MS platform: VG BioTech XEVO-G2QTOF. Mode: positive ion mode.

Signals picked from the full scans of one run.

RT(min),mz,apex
3.84,197.116,3.2e2
3.85,186.956,4.3e2
3.85,130.966,5.2e2
3.85,167.107,3.1e2
3.86,128.951,4.6e2
3.86,365.135,4.3e2
3.86,567.187,2.8e2
3.87,225.146,3.8e2
3.88,167.106,3.2e2
3.88,233.116,3.5e2
3.88,123.080,4.6e2
3.88,207.137,4.3e2
3.88,175.077,3.2e2
3.89,111.021,4.3e2
3.89,345.580,2.9e2
3.90,1274.220,3.2e2
3.90,665.067,2.9e2
3.90,325.056,6.5e2
3.91,129.054,2.8e2
3.91,450.106,5.0e2
3.91,519.022,3.8e2
3.91,309.118,3.4e2
3.91,130.968,3.0e2
3.91,1221.309,4.8e2
3.91,1275.218,3.4e2
3.91,614.186,4.2e2
3.92,665.073,4.1e2
3.92,614.160,5.3e2
3.92,630.128,4.0e2
3.93,363.147,3.2e2
3.93,345.574,3.1e2
3.93,325.559,3.2e2
3.93,630.149,2.8e2
3.94,664.067,3.0e2
3.94,163.133,5.2e2
3.94,370.251,4.3e2
3.94,305.053,3.9e2
3.94,302.037,3.2e2
3.94,110.018,2.9e2
3.95,186.956,3.2e2
